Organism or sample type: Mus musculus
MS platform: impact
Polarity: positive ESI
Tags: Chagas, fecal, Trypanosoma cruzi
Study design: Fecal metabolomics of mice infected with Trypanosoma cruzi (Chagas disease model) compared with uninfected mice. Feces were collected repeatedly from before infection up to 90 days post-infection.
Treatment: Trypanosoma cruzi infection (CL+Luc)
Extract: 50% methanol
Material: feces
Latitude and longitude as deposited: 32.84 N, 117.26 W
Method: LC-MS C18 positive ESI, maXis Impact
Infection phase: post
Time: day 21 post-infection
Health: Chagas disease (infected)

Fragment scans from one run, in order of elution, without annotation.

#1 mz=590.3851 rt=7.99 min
	117.099	14
	131.078	11
	175.142	9
	343.168	8
	499.296	5
	505.346	7
	554.378	45
	554.874	32
	555.379	13
	587.427	5
	587.684	6
	590.381	100

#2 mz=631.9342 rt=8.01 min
	87.052	48
	103.046	72
	117.095	65
	157.129	45
	175.138	74
	233.175	56
	375.199	47
	389.248	38
	433.246	100
	447.290	36
	491.287	63
	549.325	49
	576.712	36
	577.385	49
	603.413	33
	604.410	28
	605.401	58
	605.909	35
	607.374	33
	628.415	95
	628.925	46
	629.043	53
	629.711	50
	630.358	48

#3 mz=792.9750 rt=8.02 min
	99.088	4
	108.095	4
	115.083	3
	117.098	10
	157.127	6
	175.140	9
	210.048	7
	233.181	4
	313.202	3
	322.095	4
	380.142	9
	389.251	3
	438.179	13
	439.179	4
	447.297	3
	496.226	9
	497.228	3
	511.796	4
	554.261	8
	603.914	3
	612.304	4
	632.431	7
	632.940	3
	661.452	4
	661.958	4
	781.983	59
	782.484	48
	782.986	28
	783.482	9
	789.013	3
	789.513	5
	789.968	15
	790.466	14
	790.972	8
	791.461	3
	792.975	100

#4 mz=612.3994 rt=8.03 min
	108.092	1
	117.062	1
	117.098	3
	131.077	1
	157.110	1
	175.136	2
	210.048	1
	233.177	1
	331.179	1
	389.212	2
	487.324	1
	552.030	3
	554.372	1
	576.376	2
	583.398	4
	583.898	2
	584.392	1
	609.369	1
	612.398	100

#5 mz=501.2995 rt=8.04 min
	499.348	20
	499.375	19
	501.300	100

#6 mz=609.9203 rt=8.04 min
	87.053	25
	117.098	60
	141.025	28
	175.136	49
	215.154	25
	233.177	47
	389.218	40
	389.254	34
	447.260	41
	505.303	62
	547.690	31
	548.031	28
	552.367	34
	563.345	31
	583.392	100
	583.900	97
	606.388	28
	606.730	26
	606.921	25
	607.043	27

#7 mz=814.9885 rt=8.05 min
	117.098	5
	157.128	3
	175.138	6
	233.178	3
	308.082	3
	366.121	7
	371.244	4
	389.255	3
	424.164	11
	425.172	4
	482.205	10
	483.209	4
	540.250	7
	541.250	3
	598.286	4
	603.408	3
	632.436	3
	656.323	3
	661.453	3
	690.479	3
	690.975	3
	728.499	11
	729.001	8
	729.495	3
	803.997	52
	804.498	49
	804.999	31
	805.497	8
	811.033	6
	811.541	10
	811.982	9
	812.038	4
	812.479	9
	812.982	6
	813.484	3
	814.987	100

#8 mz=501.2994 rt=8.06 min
	197.087	4
	481.337	3
	498.366	3
	499.344	66
	501.301	100

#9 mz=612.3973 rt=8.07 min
	117.062	1
	117.099	5
	157.109	2
	175.138	4
	313.202	3
	331.180	3
	331.210	2
	389.217	2
	389.255	2
	447.259	2
	448.267	1
	505.306	2
	552.043	1
	563.341	2
	583.396	4
	583.893	3
	584.387	2
	584.894	1
	607.718	1
	609.381	1
	610.023	1
	612.399	100

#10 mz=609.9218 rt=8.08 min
	87.051	27
	115.086	28
	117.062	28
	117.096	85
	157.128	29
	175.138	100
	233.184	45
	313.209	29
	326.215	60
	331.208	37
	389.220	46
	389.252	41
	447.261	78
	447.299	34
	487.335	29
	505.300	82
	583.398	78
	583.902	79
	606.401	28
	607.385	63
	608.034	27

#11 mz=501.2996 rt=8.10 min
	498.367	5
	499.287	11
	499.341	100
	501.299	76

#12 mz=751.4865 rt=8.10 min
	87.053	1
	99.086	3
	103.044	2
	117.097	7
	131.076	2
	157.109	3
	157.126	2
	175.138	5
	177.121	1
	180.094	1
	186.130	2
	233.179	3
	291.220	1
	313.202	3
	319.140	1
	331.215	2
	371.238	1
	377.177	2
	389.252	3
	429.287	1
	435.222	2
	447.290	1
	493.256	1
	505.339	1
	551.305	3
	609.345	2
	667.395	2
	668.406	1
	711.961	2
	722.481	1
	722.987	1
	725.434	3
	726.430	2
	748.475	1
	751.485	100

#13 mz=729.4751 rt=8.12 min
	99.087	2
	103.045	2
	108.092	2
	115.082	1
	117.097	6
	131.076	1
	147.071	1
	157.110	2
	158.082	1
	175.139	2
	176.141	1
	186.130	3
	233.182	3
	235.118	1
	291.218	1
	313.196	1
	331.210	1
	333.159	2
	371.244	1
	389.257	2
	391.196	3
	447.296	2
	449.238	2
	505.335	1
	507.280	2
	565.322	2
	623.367	3
	681.406	4
	682.405	1
	700.468	1
	700.969	1
	727.482	1
	729.470	100

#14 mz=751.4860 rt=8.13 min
	87.051	1
	99.087	3
	103.045	2
	108.092	2
	115.082	2
	117.097	6
	131.076	2
	157.111	3
	175.137	7
	186.129	2
	233.180	2
	255.161	1
	291.224	1
	313.199	2
	319.143	1
	331.212	2
	377.183	1
	389.253	4
	429.286	1
	435.221	2
	447.295	2
	493.263	2
	545.364	1
	551.305	2
	563.370	1
	609.346	3
	667.380	2
	711.955	2
	722.979	1
	725.427	2
	726.440	1
	749.487	1
	751.485	100

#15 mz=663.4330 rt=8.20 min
	99.088	2
	103.044	3
	108.091	1
	117.098	5
	157.111	1
	157.129	2
	161.087	1
	175.139	4
	186.130	1
	233.181	2
	291.217	1
	299.150	1
	313.204	2
	317.165	1
	331.211	1
	337.273	1
	354.083	1
	371.244	1
	375.196	2
	389.252	2
	429.284	2
	433.240	2
	447.292	3
	487.324	1
	491.287	2
	549.326	2
	550.322	1
	607.371	2
	634.428	2
	634.935	1
	638.488	1
	660.454	1
	661.394	2
	661.455	2
	663.432	100

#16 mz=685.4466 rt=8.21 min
	89.067	3
	117.097	10
	131.075	4
	133.092	3
	157.109	5
	175.137	3
	186.126	2
	233.180	3
	361.187	5
	371.239	2
	389.256	4
	447.299	3
	477.273	3
	505.337	3
	625.410	7
	625.743	2
	651.395	4
	656.426	2
	681.440	2
	685.445	100

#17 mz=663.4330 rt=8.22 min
	87.053	2
	99.088	3
	103.046	3
	108.090	2
	115.082	2
	117.063	1
	117.096	5
	133.092	1
	157.111	1
	175.136	2
	186.129	2
	215.151	1
	255.160	1
	313.211	2
	337.215	1
	372.242	1
	375.198	2
	389.257	3
	433.238	2
	447.290	2
	491.285	3
	546.373	2
	549.323	2
	563.370	1
	601.397	2
	601.738	1
	607.368	1
	610.737	1
	634.437	2
	634.942	2
	655.735	1
	660.436	2
	661.458	3
	663.432	100

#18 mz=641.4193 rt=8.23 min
	117.059	1
	117.098	5
	133.093	1
	157.134	1
	175.140	5
	186.130	3
	224.061	2
	233.183	2
	255.154	2
	325.221	2
	331.184	1
	371.204	1
	371.247	1
	389.215	1
	389.256	3
	447.261	3
	447.296	3
	448.268	1
	505.293	1
	505.334	2
	563.343	3
	581.384	4
	581.712	4
	582.046	1
	586.720	1
	612.418	5
	612.921	3
	613.430	2
	621.380	2
	639.368	1
	641.419	100

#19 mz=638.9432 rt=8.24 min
	117.060	34
	117.097	75
	157.108	61
	157.128	51
	175.139	93
	233.181	26
	291.218	23
	313.203	28
	331.174	33
	389.225	37
	389.256	58
	447.257	48
	447.298	49
	505.333	33
	525.183	25
	581.237	24
	581.386	100
	581.715	68
	612.409	53
	612.883	27
	612.928	34
	635.429	58
	635.738	47
	636.068	81
	636.387	35
	637.092	29
	637.391	52

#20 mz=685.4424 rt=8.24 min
	99.089	3
	103.044	4
	115.082	4
	117.097	10
	131.075	8
	175.138	6
	233.176	3
	419.230	5
	593.351	3
	625.740	3
	651.354	3
	651.392	4
	683.407	3
	685.443	100

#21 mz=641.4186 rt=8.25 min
	87.050	1
	99.088	1
	115.082	2
	117.060	2
	117.097	6
	118.101	1
	133.096	1
	157.110	1
	175.138	4
	186.112	1
	233.182	2
	313.202	1
	331.211	1
	389.219	3
	389.258	1
	429.286	1
	447.255	3
	447.301	2
	505.301	2
	505.335	2
	563.334	2
	581.384	2
	582.053	1
	586.065	1
	586.386	2
	612.413	4
	612.920	2
	621.389	2
	639.373	1
	641.419	100

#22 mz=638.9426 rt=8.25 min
	87.050	26
	99.087	26
	115.080	37
	117.096	100
	175.138	84
	233.178	37
	234.179	20
	291.215	31
	313.199	25
	331.215	37
	338.087	21
	371.242	24
	389.214	39
	389.246	46
	393.089	22
	447.256	21
	505.300	47
	525.176	27
	563.309	21
	563.343	35
	581.239	39
	581.714	24
	612.416	94
	612.922	37
	613.406	27
	621.411	35
	635.401	71
	635.740	54
	635.935	27
	636.076	32
	636.397	44
	636.743	26
	637.419	28

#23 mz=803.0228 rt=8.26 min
	87.051	2
	99.086	3
	103.045	2
	115.082	4
	117.097	10
	157.109	6
	175.137	9
	186.128	5
	215.150	3
	224.063	2
	233.180	7
	255.164	2
	313.201	3
	331.211	4
	363.170	2
	371.245	2
	389.254	7
	401.343	14
	402.347	3
	421.203	3
	424.157	2
	447.299	5
	479.245	3
	487.325	2
	505.333	2
	506.339	2
	563.373	2
	595.326	3
	653.374	3
	711.419	3
	769.456	4
	770.467	2
	799.983	2
	800.485	3
	801.462	2
	803.020	100

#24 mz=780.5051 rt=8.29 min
	87.052	1
	99.087	3
	108.093	2
	115.082	2
	117.097	8
	131.076	2
	151.076	2
	157.108	4
	157.128	3
	175.139	7
	177.118	1
	186.129	4
	215.149	2
	233.180	4
	291.220	1
	313.204	2
	319.141	2
	331.216	2
	377.179	2
	389.256	3
	435.227	3
	447.295	3
	505.338	2
	551.306	1
	563.377	1
	667.387	3
	668.383	2
	677.458	1
	693.997	1
	725.435	4
	726.435	2
	751.512	1
	778.866	3
	780.506	100

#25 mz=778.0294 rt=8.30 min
	99.086	18
	103.046	23
	115.081	15
	117.097	100
	118.099	17
	151.073	14
	157.108	17
	157.130	26
	175.139	60
	176.140	12
	180.093	12
	186.131	33
	215.150	15
	233.178	40
	255.159	12
	273.189	17
	313.204	22
	371.242	16
	377.181	23
	389.254	21
	429.289	19
	435.224	17
	447.292	27
	448.291	14
	493.266	15
	505.337	16
	551.307	14
	563.380	13
	609.344	17
	667.390	31
	693.994	17
	725.423	22
	726.429	16
	774.024	25
	774.518	60
	775.023	42

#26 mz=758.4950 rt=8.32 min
	87.051	1
	99.088	2
	115.083	1
	117.097	7
	131.075	2
	133.091	1
	157.109	3
	157.127	2
	158.078	1
	175.138	6
	186.130	3
	215.150	1
	233.178	4
	255.162	2
	291.224	1
	313.201	3
	333.154	2
	389.253	3
	390.262	1
	391.200	3
	447.296	3
	449.241	2
	505.333	2
	507.289	2
	563.381	1
	565.316	2
	566.338	1
	603.419	1
	621.425	1
	623.359	2
	677.436	1
	681.396	3
	713.957	1
	739.444	4
	740.454	3
	758.493	100

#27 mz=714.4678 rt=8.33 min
	81.039	1
	87.052	1
	103.045	2
	108.093	1
	115.082	2
	117.097	5
	157.109	2
	157.127	2
	175.138	3
	186.128	1
	205.114	1
	215.150	1
	233.179	2
	255.163	1
	306.285	1
	313.202	2
	331.211	1
	361.187	2
	389.258	3
	419.228	3
	447.296	3
	448.301	1
	477.269	2
	505.340	1
	535.307	2
	545.373	2
	563.368	1
	593.352	3
	594.360	1
	621.434	1
	651.393	1
	685.468	1
	685.960	1
	709.437	1
	710.446	1
	714.465	100

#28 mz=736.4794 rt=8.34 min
	87.052	1
	99.089	3
	103.045	3
	108.094	2
	115.083	2
	117.099	6
	118.103	1
	133.092	2
	157.112	4
	163.102	1
	175.139	3
	177.124	1
	186.130	3
	215.154	2
	233.183	2
	331.211	2
	337.271	3
	347.171	1
	371.243	1
	389.251	2
	405.210	2
	447.299	2
	448.302	1
	463.252	2
	467.310	2
	505.344	1
	521.294	3
	579.336	2
	621.413	1
	637.382	2
	679.464	1
	695.420	3
	707.468	1
	707.985	1
	736.479	100

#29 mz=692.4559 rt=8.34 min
	99.086	2
	103.046	2
	115.081	1
	117.097	6
	133.091	2
	157.110	1
	157.130	2
	175.137	5
	176.136	1
	186.130	2
	215.150	1
	233.180	2
	255.164	1
	313.202	2
	317.196	1
	331.214	3
	371.239	1
	389.252	3
	433.241	2
	434.244	1
	447.291	1
	491.287	3
	505.334	1
	549.328	1
	607.379	1
	608.372	1
	630.423	1
	656.440	1
	663.442	1
	663.957	1
	665.406	3
	689.444	3
	690.383	1
	692.453	100

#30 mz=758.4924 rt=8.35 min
	81.037	2
	99.088	4
	115.083	2
	117.096	9
	131.075	3
	157.126	4
	158.079	3
	175.138	8
	184.077	2
	186.128	5
	233.184	4
	271.152	1
	291.224	2
	313.202	2
	331.212	3
	371.242	2
	389.256	3
	391.200	2
	429.293	2
	445.280	2
	447.293	3
	448.291	1
	449.240	2
	505.344	3
	507.280	2
	565.320	3
	621.424	2
	623.360	2
	624.363	2
	681.405	4
	713.958	3
	738.482	2
	739.440	3
	756.464	2
	756.990	2
	758.493	100

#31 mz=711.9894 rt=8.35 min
	81.038	15
	87.051	13
	99.087	21
	103.044	17
	108.092	19
	117.097	100
	133.091	17
	147.072	14
	157.108	28
	157.127	25
	175.137	76
	215.143	14
	233.178	57
	303.144	18
	306.282	17
	313.211	17
	361.186	16
	371.240	22
	389.258	21
	390.252	13
	419.232	23
	447.291	47
	477.271	37
	505.343	23
	535.298	21
	563.388	15
	593.354	47
	649.768	21
	651.385	26
	652.402	15
	685.965	18
	708.465	46
	708.968	20
	709.103	14
	709.443	31

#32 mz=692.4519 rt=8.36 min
	87.050	1
	103.046	2
	108.093	1
	117.097	5
	157.110	3
	157.125	2
	175.137	3
	186.129	2
	197.120	1
	233.180	2
	255.158	2
	317.158	1
	331.212	2
	375.199	2
	389.253	3
	433.250	2
	447.291	1
	491.285	2
	505.341	1
	549.323	3
	564.382	1
	607.367	2
	608.362	1
	630.083	1
	630.419	1
	634.749	2
	663.451	2
	663.950	1
	665.409	2
	666.411	1
	685.076	1
	685.412	1
	689.096	1
	689.446	2
	689.768	1
	692.452	100

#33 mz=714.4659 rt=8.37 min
	99.088	2
	103.045	3
	115.082	1
	117.096	7
	131.074	1
	133.091	2
	147.070	2
	157.109	2
	157.127	2
	175.138	6
	186.126	2
	205.110	1
	219.166	1
	233.181	2
	255.158	1
	313.198	2
	331.217	2
	361.184	2
	371.243	2
	389.255	4
	419.234	2
	447.294	1
	477.270	3
	478.269	1
	505.332	2
	535.310	3
	563.383	1
	593.359	2
	651.400	3
	659.431	1
	685.955	1
	709.444	4
	710.460	2
	711.426	1
	712.758	1
	714.465	100

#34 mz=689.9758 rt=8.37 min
	87.053	25
	103.046	64
	108.092	34
	115.081	39
	117.098	100
	137.115	27
	157.109	33
	157.128	25
	175.138	77
	179.105	25
	186.132	21
	233.177	32
	291.220	18
	313.199	25
	317.158	19
	331.209	25
	375.199	35
	389.253	73
	433.242	37
	447.296	33
	491.286	45
	549.327	40
	607.363	24
	630.087	34
	630.421	45
	630.750	22
	634.749	20
	635.088	27
	635.750	18
	663.453	24
	663.963	31
	665.405	85
	666.417	19
	685.425	27
	686.464	52

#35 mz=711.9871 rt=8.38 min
	87.052	39
	99.086	20
	103.048	31
	115.084	34
	117.097	100
	131.077	19
	147.070	20
	157.126	20
	175.138	93
	186.130	19
	205.112	19
	215.169	19
	233.181	35
	255.163	19
	361.189	35
	389.248	26
	419.219	34
	447.298	20
	477.278	34
	487.330	18
	505.332	23
	535.312	36
	536.308	18
	593.349	32
	650.090	29
	651.395	39
	685.463	25
	685.976	22
	708.479	68
	708.800	33
	708.975	58
	709.130	56
	709.459	61
	709.794	45
	710.122	20
	710.444	44

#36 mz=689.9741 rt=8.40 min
	87.050	12
	99.086	22
	103.046	42
	108.091	14
	117.097	100
	133.092	24
	157.127	25
	161.086	22
	175.138	70
	177.119	18
	186.129	28
	210.048	13
	226.956	14
	233.179	27
	291.222	15
	313.203	25
	331.209	20
	375.201	23
	389.256	18
	433.242	39
	447.293	18
	491.279	23
	505.335	27
	506.333	22
	549.329	22
	563.380	13
	607.359	16
	630.080	44
	635.087	17
	663.455	24
	665.413	30
	666.404	13
	686.471	33
	686.971	16

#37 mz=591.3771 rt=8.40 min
	87.052	7
	99.088	8
	103.046	8
	117.098	21
	175.137	6
	177.120	5
	233.179	5
	313.199	6
	331.213	17
	332.223	5
	338.091	7
	371.247	8
	389.255	18
	396.130	6
	440.258	6
	440.765	5
	447.293	13
	451.220	4
	454.181	7
	469.277	5
	505.337	6
	512.219	5
	556.336	4
	563.374	6
	567.297	6
	589.419	5
	591.376	100

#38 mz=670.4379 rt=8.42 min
	59.059	1
	99.088	3
	117.060	3
	117.097	6
	133.094	2
	157.129	1
	175.137	4
	186.132	2
	210.049	3
	233.143	2
	233.181	3
	255.165	1
	273.136	2
	331.179	2
	331.212	2
	388.233	1
	389.221	4
	390.222	2
	410.263	1
	447.260	3
	454.168	2
	563.348	2
	565.353	1
	615.402	1
	615.744	2
	621.423	2
	641.437	4
	641.938	2
	642.431	2
	651.421	1
	667.378	2
	667.741	2
	668.062	2
	668.401	1
	668.431	1
	670.440	100

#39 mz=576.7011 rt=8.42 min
	59.061	4
	99.086	5
	103.045	6
	117.098	15
	151.070	4
	175.139	5
	233.178	4
	313.199	10
	331.210	5
	352.106	4
	360.197	4
	371.246	6
	389.216	6
	389.251	9
	390.256	6
	429.292	5
	447.293	10
	447.757	3
	505.329	7
	505.808	4
	507.353	3
	534.817	4
	557.366	4
	561.373	4
	563.383	5
	573.375	7
	574.357	5
	576.699	100

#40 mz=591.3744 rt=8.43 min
	87.052	5
	99.088	4
	117.098	16
	175.137	5
	177.121	5
	255.156	5
	313.204	17
	331.212	6
	338.090	5
	343.148	4
	389.256	12
	396.140	8
	429.284	5
	447.289	8
	448.301	6
	451.216	4
	469.273	5
	487.329	4
	503.322	6
	505.336	8
	532.697	6
	556.335	5
	563.370	5
	567.297	8
	588.552	5
	589.686	7
	591.374	100
